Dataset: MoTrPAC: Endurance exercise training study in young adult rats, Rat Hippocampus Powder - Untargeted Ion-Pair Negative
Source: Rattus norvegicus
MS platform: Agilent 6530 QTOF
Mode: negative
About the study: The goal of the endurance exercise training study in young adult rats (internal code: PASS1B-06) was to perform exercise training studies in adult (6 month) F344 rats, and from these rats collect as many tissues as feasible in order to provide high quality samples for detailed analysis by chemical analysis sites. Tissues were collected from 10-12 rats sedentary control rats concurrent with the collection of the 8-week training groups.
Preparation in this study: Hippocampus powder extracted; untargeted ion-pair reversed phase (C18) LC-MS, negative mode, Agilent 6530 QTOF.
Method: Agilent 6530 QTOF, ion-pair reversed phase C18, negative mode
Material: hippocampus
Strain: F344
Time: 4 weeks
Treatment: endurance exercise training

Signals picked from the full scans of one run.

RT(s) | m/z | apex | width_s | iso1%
867 | 891.980 | 3.9e3 | 11 | -
867 | 976.950 | 3.3e3 | 7 | -
867 | 379.146 | 2.6e3 | 10 | -
867 | 857.990 | 2.4e3 | 6 | 31
867 | 1198.030 | 2.2e3 | 24 | -
867 | 475.309 | 2.0e3 | 10 | 48
867 | 1130.031 | 1.9e3 | 25 | -
867 | 1116.017 | 1.9e3 | 16 | -
867 | 1070.026 | 1.7e3 | 36 | -
867 | 1174.020 | 1.7e3 | 10 | -
867 | 1178.022 | 1.7e3 | 18 | -
867 | 412.307 | 1.7e3 | 5 | -
867 | 982.010 | 1.7e3 | 7 | -
867 | 702.254 | 1.6e3 | 8 | -
867 | 1133.013 | 1.6e3 | 16 | 107
867 | 1052.025 | 1.5e3 | 10 | -
867 | 132.920 | 1.5e3 | 19 | -
867 | 387.019 | 1.5e3 | 15 | -
867 | 1012.012 | 1.5e3 | 13 | -
867 | 1004.020 | 1.4e3 | 9 | -
867 | 632.265 | 1.4e3 | 14 | -
867 | 390.303 | 1.3e3 | 7 | -
867 | 1033.006 | 1.2e3 | 10 | -
867 | 1062.981 | 1.2e3 | 4 | -
867 | 936.000 | 1.2e3 | 10 | 67
867 | 1139.004 | 1.1e3 | 9 | -
867 | 893.990 | 1.1e3 | 11 | -
867 | 1008.994 | 1.1e3 | 6 | -
868 | 1154.023 | 2.3e3 | 21 | 60
868 | 1090.029 | 1.9e3 | 25 | -
868 | 1158.019 | 1.8e3 | 19 | -
868 | 1028.015 | 1.6e3 | 24 | -
868 | 1044.010 | 1.6e3 | 12 | -
868 | 1024.022 | 1.5e3 | 26 | -
868 | 972.018 | 1.3e3 | 29 | -
868 | 949.009 | 1.2e3 | 12 | 91
868 | 974.012 | 1.2e3 | 16 | -
868 | 978.988 | 1.2e3 | 12 | -
868 | 638.052 | 1.2e3 | 11 | -
868 | 1042.152 | 1.1e3 | 11 | -
868 | 934.015 | 1.1e3 | 15 | -
868 | 1051.010 | 1.1e3 | 18 | -
868 | 987.006 | 1.0e3 | 20 | -
868 | 402.291 | 1.0e3 | 15 | -
869 | 1040.015 | 2.1e3 | 24 | -
869 | 468.271 | 2.0e3 | 25 | -
869 | 1106.010 | 1.9e3 | 10 | -
869 | 1148.011 | 1.8e3 | 8 | -
869 | 1188.018 | 1.8e3 | 8 | -
869 | 1006.006 | 1.7e3 | 23 | -
869 | 1084.010 | 1.4e3 | 8 | -
869 | 970.009 | 1.3e3 | 26 | -
869 | 873.002 | 1.2e3 | 9 | 73
869 | 1012.998 | 1.1e3 | 9 | -
869 | 498.278 | 1.1e3 | 7 | -
869 | 923.987 | 1.0e3 | 8 | -
870 | 656.815 | 3.3e3 | 16 | -
870 | 494.286 | 2.3e3 | 18 | -
870 | 1166.015 | 1.8e3 | 10 | -
870 | 1120.015 | 1.8e3 | 10 | -
870 | 1160.018 | 1.8e3 | 16 | -
870 | 1080.002 | 1.6e3 | 9 | -
870 | 1058.008 | 1.6e3 | 8 | -
870 | 1126.017 | 1.6e3 | 16 | -
870 | 1014.012 | 1.6e3 | 28 | -
870 | 938.004 | 1.5e3 | 28 | -
870 | 512.292 | 1.5e3 | 20 | -
870 | 1092.011 | 1.5e3 | 13 | -
870 | 996.002 | 1.5e3 | 6 | -
870 | 1144.009 | 1.5e3 | 8 | -
870 | 1042.005 | 1.5e3 | 8 | -
870 | 1112.007 | 1.4e3 | 6 | -
870 | 989.997 | 1.4e3 | 5 | -
870 | 1100.999 | 1.2e3 | 7 | -
870 | 553.994 | 1.2e3 | 13 | -
870 | 927.998 | 1.0e3 | 6 | -
870 | 992.998 | 9.9e2 | 13 | -
871 | 571.842 | 3.1e3 | 15 | -
871 | 1037.999 | 2.6e3 | 10 | -
871 | 1146.016 | 2.1e3 | 18 | -
871 | 231.938 | 2.0e3 | 8 | -
871 | 471.991 | 2.0e3 | 10 | 77
871 | 1046.017 | 1.9e3 | 15 | -
871 | 1118.018 | 1.8e3 | 17 | -
871 | 1180.018 | 1.7e3 | 8 | -
871 | 1164.017 | 1.5e3 | 9 | -
871 | 512.298 | 1.5e3 | 14 | -
871 | 1056.008 | 1.5e3 | 13 | -
871 | 474.967 | 1.4e3 | 16 | -
871 | 1066.993 | 1.3e3 | 4 | -
871 | 1005.000 | 1.2e3 | 13 | -
871 | 946.008 | 1.1e3 | 29 | -
871 | 1068.997 | 1.1e3 | 6 | -
872 | 1081.695 | 4.2e3 | 14 | -
872 | 826.765 | 4.0e3 | 15 | -
872 | 911.744 | 3.6e3 | 15 | -
872 | 1166.670 | 3.5e3 | 16 | -
872 | 388.237 | 2.7e3 | 3 | -
872 | 573.300 | 2.7e3 | 15 | 56
872 | 486.863 | 2.5e3 | 24 | -
872 | 1172.020 | 1.9e3 | 21 | -
872 | 1148.028 | 1.9e3 | 27 | -
872 | 1122.012 | 1.8e3 | 6 | -
872 | 1140.018 | 1.7e3 | 11 | -
872 | 390.301 | 1.7e3 | 9 | -
872 | 586.319 | 1.6e3 | 17 | -
872 | 1149.007 | 1.6e3 | 8 | -
872 | 1098.023 | 1.4e3 | 12 | -
872 | 554.288 | 1.2e3 | 16 | -
872 | 1193.015 | 1.2e3 | 11 | -
872 | 947.998 | 1.2e3 | 10 | -
872 | 787.595 | 1.2e3 | 17 | -
872 | 966.017 | 1.1e3 | 18 | -
872 | 1055.021 | 1.1e3 | 11 | -
872 | 143.989 | 1.0e3 | 6 | -
872 | 919.991 | 1.0e3 | 8 | -
873 | 886.021 | 4.2e3 | 5 | 21
873 | 685.263 | 2.3e3 | 5 | 36
873 | 489.353 | 2.1e3 | 10 | -
873 | 1124.024 | 2.0e3 | 10 | -
873 | 1066.022 | 1.8e3 | 29 | -
873 | 491.309 | 1.7e3 | 15 | -
873 | 542.307 | 1.7e3 | 22 | -
873 | 1084.024 | 1.6e3 | 11 | -
873 | 1074.008 | 1.5e3 | 5 | -
873 | 1022.006 | 1.4e3 | 9 | -
873 | 727.574 | 1.4e3 | 14 | -
873 | 1083.033 | 1.2e3 | 13 | -
873 | 1111.028 | 1.1e3 | 12 | -
874 | 544.268 | 2.9e3 | 14 | 46
874 | 730.603 | 2.1e3 | 8 | 51
874 | 967.994 | 1.3e3 | 7 | -
874 | 924.007 | 9.8e2 | 13 | -
875 | 389.300 | 4.6e3 | 16 | -
875 | 572.299 | 4.1e3 | 16 | -
875 | 1064.997 | 1.2e3 | 10 | -
876 | 1196.040 | 1.6e3 | 12 | -
876 | 992.006 | 1.4e3 | 17 | -
876 | 573.361 | 1.3e3 | 8 | -
876 | 1128.036 | 1.2e3 | 13 | -
876 | 1153.033 | 1.2e3 | 13 | -
876 | 1077.009 | 9.9e2 | 13 | -
877 | 496.298 | 4.2e3 | 16 | -
877 | 815.280 | 3.9e3 | 7 | -
877 | 1075.978 | 3.3e3 | 10 | -
877 | 745.472 | 2.8e3 | 6 | -
877 | 1070.210 | 2.0e3 | 7 | 38
877 | 982.024 | 1.6e3 | 11 | -
877 | 1155.188 | 1.6e3 | 9 | -
877 | 1134.040 | 1.5e3 | 11 | -
877 | 1054.032 | 1.3e3 | 10 | 59
877 | 1096.034 | 1.3e3 | 6 | -
877 | 1191.034 | 1.2e3 | 6 | -
877 | 908.015 | 1.2e3 | 19 | -
877 | 1062.027 | 1.2e3 | 9 | -
877 | 825.557 | 1.1e3 | 7 | -
878 | 389.310 | 4.5e3 | 10 | -
878 | 900.056 | 2.9e3 | 5 | -
878 | 810.600 | 2.4e3 | 10 | -
878 | 478.148 | 2.0e3 | 9 | -
878 | 505.344 | 2.0e3 | 10 | -
878 | 573.315 | 1.7e3 | 9 | -
878 | 495.330 | 1.5e3 | 9 | -
878 | 1146.037 | 1.4e3 | 10 | -
878 | 1052.033 | 1.2e3 | 9 | -
878 | 727.588 | 1.2e3 | 4 | -
878 | 1032.023 | 1.2e3 | 9 | -
878 | 374.164 | 1.1e3 | 8 | -
878 | 1117.037 | 1.1e3 | 7 | -
878 | 566.330 | 1.1e3 | 7 | -
879 | 906.011 | 4.3e3 | 7 | -
879 | 623.343 | 3.8e3 | 7 | 48
879 | 557.427 | 2.9e3 | 8 | 58
879 | 1123.401 | 2.3e3 | 9 | 47
879 | 646.327 | 2.2e3 | 9 | 51
879 | 475.175 | 2.1e3 | 8 | -
879 | 497.308 | 2.1e3 | 10 | -
879 | 632.283 | 1.6e3 | 10 | -
879 | 1178.042 | 1.2e3 | 8 | -
879 | 1140.035 | 1.2e3 | 8 | -
879 | 1168.040 | 1.1e3 | 7 | -
879 | 1074.033 | 1.0e3 | 9 | -
880 | 397.149 | 4.5e3 | 7 | -
880 | 931.464 | 3.8e3 | 9 | -
880 | 570.330 | 2.9e3 | 10 | -
880 | 353.201 | 2.6e3 | 6 | -
880 | 489.366 | 2.1e3 | 11 | -
880 | 314.170 | 2.0e3 | 7 | -
880 | 1039.428 | 1.8e3 | 9 | 32
880 | 731.306 | 1.5e3 | 8 | -
880 | 1184.041 | 1.4e3 | 15 | -
880 | 1004.030 | 1.1e3 | 5 | -
880 | 1123.011 | 1.1e3 | 11 | -
880 | 1166.697 | 1.1e3 | 9 | -
880 | 1064.032 | 1.0e3 | 6 | -
880 | 653.082 | 1.0e3 | 9 | -
880 | 1030.033 | 9.7e2 | 12 | -
880 | 1006.028 | 9.6e2 | 8 | -
882 | 572.313 | 3.7e3 | 10 | -
882 | 734.413 | 2.8e3 | 6 | 33
882 | 902.426 | 2.4e3 | 8 | 50
882 | 470.264 | 1.9e3 | 9 | -
882 | 880.445 | 1.6e3 | 8 | -
882 | 924.409 | 1.4e3 | 8 | -
882 | 1180.043 | 1.4e3 | 10 | -
882 | 561.357 | 1.2e3 | 10 | -
882 | 1094.034 | 1.2e3 | 9 | -
882 | 566.236 | 1.1e3 | 5 | -
882 | 565.333 | 1.1e3 | 9 | -
882 | 1102.036 | 1.1e3 | 10 | 84
882 | 811.599 | 9.8e2 | 10 | -
883 | 809.601 | 4.2e3 | 10 | -
883 | 481.259 | 4.2e3 | 7 | 42
883 | 1038.422 | 2.6e3 | 11 | -
883 | 728.268 | 2.4e3 | 8 | -
883 | 932.468 | 2.1e3 | 9 | -
883 | 397.226 | 1.7e3 | 6 | -
883 | 552.332 | 1.7e3 | 9 | -
883 | 468.283 | 1.5e3 | 9 | -
883 | 1108.038 | 1.4e3 | 10 | -
883 | 787.612 | 1.3e3 | 10 | -
883 | 571.331 | 1.2e3 | 10 | -
883 | 725.292 | 1.2e3 | 8 | -
883 | 401.899 | 1.1e3 | 8 | -
883 | 1194.052 | 1.0e3 | 7 | -
883 | 1190.040 | 1.0e3 | 5 | -
884 | 996.742 | 1.8e3 | 11 | -
884 | 558.295 | 1.4e3 | 10 | -
884 | 472.003 | 1.3e3 | 10 | 94
884 | 316.921 | 1.2e3 | 9 | -
884 | 571.854 | 1.2e3 | 10 | -
884 | 526.317 | 1.2e3 | 5 | -
884 | 1172.042 | 1.1e3 | 9 | 78
884 | 1198.039 | 1.1e3 | 6 | -
885 | 1044.176 | 4.3e3 | 10 | 33
885 | 981.020 | 4.1e3 | 10 | -
885 | 1129.154 | 3.7e3 | 10 | 44
885 | 1188.564 | 3.3e3 | 4 | 62
885 | 786.268 | 3.1e3 | 7 | -
885 | 783.294 | 3.0e3 | 8 | 43
885 | 914.071 | 2.8e3 | 5 | -
885 | 1015.138 | 1.5e3 | 5 | -
885 | 554.303 | 1.5e3 | 11 | -
885 | 727.641 | 1.3e3 | 11 | -
885 | 871.245 | 1.3e3 | 8 | -
885 | 868.562 | 1.3e3 | 6 | 64
885 | 1080.032 | 1.2e3 | 9 | -
885 | 1154.034 | 1.1e3 | 7 | -
885 | 728.593 | 1.1e3 | 51 | -
885 | 143.992 | 9.8e2 | 9 | -
886 | 590.251 | 4.3e3 | 4 | 32
886 | 507.272 | 3.3e3 | 4 | 35
886 | 845.183 | 3.1e3 | 7 | -
886 | 533.289 | 2.8e3 | 4 | -
886 | 911.765 | 2.0e3 | 7 | -
886 | 667.624 | 2.0e3 | 10 | -
886 | 731.623 | 1.9e3 | 11 | -
886 | 822.611 | 1.8e3 | 10 | 56
886 | 761.209 | 1.7e3 | 7 | -
886 | 1100.111 | 1.5e3 | 4 | -
886 | 545.281 | 1.4e3 | 13 | -
886 | 1186.050 | 1.2e3 | 9 | -
886 | 931.164 | 1.1e3 | 5 | -
889 | 532.237 | 3.9e3 | 4 | -
889 | 695.186 | 2.4e3 | 11 | -
889 | 323.166 | 1.6e3 | 5 | -
889 | 674.310 | 1.3e3 | 11 | -
889 | 561.315 | 1.3e3 | 8 | -
889 | 836.395 | 1.2e3 | 4 | -
889 | 1037.938 | 1.1e3 | 7 | -
889 | 1147.938 | 9.8e2 | 7 | -
889 | 586.286 | 9.8e2 | 8 | -
890 | 410.207 | 3.5e3 | 5 | 40
890 | 1004.930 | 2.6e3 | 10 | 41
890 | 616.207 | 2.4e3 | 5 | -
890 | 667.575 | 2.0e3 | 13 | 51
890 | 758.278 | 1.7e3 | 8 | 42
890 | 492.129 | 1.6e3 | 9 | -
890 | 495.300 | 1.3e3 | 15 | -
890 | 1039.953 | 1.0e3 | 8 | -
890 | 588.285 | 9.7e2 | 12 | -
891 | 582.239 | 4.2e3 | 12 | 34
891 | 507.235 | 3.7e3 | 6 | 39
891 | 396.117 | 3.0e3 | 7 | -
891 | 919.959 | 2.8e3 | 10 | 35
891 | 557.342 | 2.5e3 | 6 | 28
891 | 297.132 | 2.3e3 | 8 | -
891 | 489.155 | 2.0e3 | 9 | -
891 | 810.539 | 2.0e3 | 13 | 41
891 | 651.327 | 1.8e3 | 9 | 67
891 | 664.240 | 1.6e3 | 7 | -
891 | 721.360 | 1.5e3 | 8 | -
891 | 143.981 | 1.5e3 | 11 | -
891 | 545.240 | 1.4e3 | 13 | -
891 | 378.129 | 1.2e3 | 4 | -
891 | 669.250 | 1.2e3 | 5 | -
891 | 883.554 | 1.1e3 | 11 | -
892 | 670.184 | 3.6e3 | 12 | -
892 | 928.018 | 3.1e3 | 6 | 32
892 | 826.409 | 3.0e3 | 5 | 50
892 | 953.423 | 2.2e3 | 6 | 53
892 | 673.307 | 1.9e3 | 8 | -
892 | 848.387 | 1.6e3 | 6 | -
892 | 1038.395 | 1.5e3 | 7 | -
892 | 1166.606 | 1.4e3 | 13 | -
892 | 861.191 | 1.4e3 | 6 | -
892 | 933.359 | 1.1e3 | 9 | -
892 | 1018.330 | 1.1e3 | 11 | -
892 | 732.566 | 1.1e3 | 12 | -
892 | 646.278 | 1.1e3 | 10 | -
892 | 882.550 | 1.0e3 | 7 | -
893 | 552.290 | 4.4e3 | 9 | 39
893 | 750.016 | 4.0e3 | 10 | 23
893 | 980.947 | 3.6e3 | 13 | -
893 | 1174.876 | 1.7e3 | 9 | -
893 | 554.261 | 1.6e3 | 13 | -
893 | 468.994 | 1.2e3 | 10 | -
893 | 498.274 | 1.0e3 | 12 | -
893 | 316.898 | 9.8e2 | 12 | -
894 | 834.987 | 3.5e3 | 10 | 29
894 | 130.935 | 2.7e3 | 13 | -
894 | 1089.907 | 2.3e3 | 8 | 32
894 | 570.243 | 2.0e3 | 6 | -
894 | 1081.639 | 1.8e3 | 13 | -
894 | 843.248 | 1.6e3 | 9 | -
894 | 663.257 | 1.4e3 | 4 | -
894 | 852.521 | 1.2e3 | 8 | -
894 | 574.125 | 1.2e3 | 10 | -
894 | 1013.193 | 1.1e3 | 7 | -
894 | 367.189 | 1.1e3 | 5 | -
894 | 467.278 | 1.1e3 | 7 | -
895 | 730.567 | 2.9e3 | 13 | -
895 | 994.277 | 2.0e3 | 6 | 57
895 | 435.177 | 1.7e3 | 5 | -
895 | 1042.329 | 1.7e3 | 11 | 53
895 | 1127.300 | 1.6e3 | 9 | 61
895 | 928.223 | 1.2e3 | 8 | -
896 | 983.922 | 4.5e3 | 13 | -
896 | 864.123 | 3.9e3 | 13 | 37
896 | 872.388 | 3.2e3 | 11 | 69
896 | 892.450 | 3.2e3 | 10 | 53
896 | 572.269 | 2.9e3 | 9 | -
896 | 1049.483 | 2.8e3 | 5 | 45
896 | 607.239 | 2.7e3 | 5 | -
896 | 1034.066 | 2.6e3 | 13 | 32
896 | 557.250 | 2.5e3 | 7 | -
896 | 884.185 | 2.4e3 | 7 | -
896 | 957.358 | 2.2e3 | 10 | 49
896 | 688.231 | 2.2e3 | 8 | -
896 | 711.270 | 1.8e3 | 8 | 48
896 | 1071.464 | 1.7e3 | 6 | -
896 | 799.216 | 1.7e3 | 16 | 60
896 | 1119.036 | 1.6e3 | 15 | 61
896 | 977.420 | 1.5e3 | 10 | -
896 | 969.159 | 1.5e3 | 8 | -
896 | 542.261 | 1.1e3 | 13 | -
897 | 949.095 | 2.9e3 | 13 | -
897 | 691.207 | 2.0e3 | 11 | 63
897 | 1091.526 | 1.6e3 | 11 | 82
897 | 497.279 | 1.6e3 | 13 | -
897 | 653.184 | 1.3e3 | 6 | -
897 | 1176.499 | 1.2e3 | 7 | -
897 | 401.868 | 1.1e3 | 13 | -
897 | 773.204 | 1.1e3 | 12 | -
897 | 836.394 | 1.0e3 | 5 | -
898 | 1067.532 | 4.0e3 | 6 | 80
898 | 597.260 | 3.9e3 | 7 | -
898 | 714.245 | 3.6e3 | 11 | 48
898 | 528.238 | 3.5e3 | 5 | -
898 | 586.218 | 3.4e3 | 5 | -
898 | 840.124 | 2.3e3 | 5 | -
898 | 1025.486 | 2.0e3 | 12 | -
898 | 1152.501 | 2.0e3 | 6 | 50
898 | 1043.531 | 1.8e3 | 5 | -
898 | 1074.238 | 1.8e3 | 6 | 52
898 | 1010.066 | 1.6e3 | 11 | -
898 | 708.295 | 1.6e3 | 13 | -
898 | 671.186 | 1.6e3 | 11 | -
898 | 688.272 | 1.5e3 | 11 | -
898 | 667.210 | 1.5e3 | 12 | -
898 | 925.095 | 1.5e3 | 6 | -
898 | 1047.467 | 1.3e3 | 10 | 54
898 | 383.263 | 1.3e3 | 5 | -
898 | 528.435 | 1.1e3 | 6 | -
898 | 1054.130 | 1.1e3 | 9 | -
898 | 1095.038 | 1.1e3 | 6 | -
898 | 1132.433 | 9.6e2 | 7 | -
899 | 945.161 | 4.1e3 | 5 | -
899 | 656.219 | 3.3e3 | 5 | -
899 | 755.153 | 3.1e3 | 5 | 39
899 | 684.299 | 3.0e3 | 7 | 42
899 | 470.227 | 2.4e3 | 13 | -
899 | 493.301 | 2.0e3 | 13 | -
899 | 868.491 | 1.9e3 | 6 | -
899 | 826.725 | 1.8e3 | 13 | -
899 | 647.271 | 1.6e3 | 13 | -
899 | 776.219 | 1.5e3 | 11 | -
899 | 1115.102 | 1.4e3 | 10 | -
899 | 769.268 | 1.2e3 | 5 | -
899 | 1139.098 | 1.0e3 | 6 | -
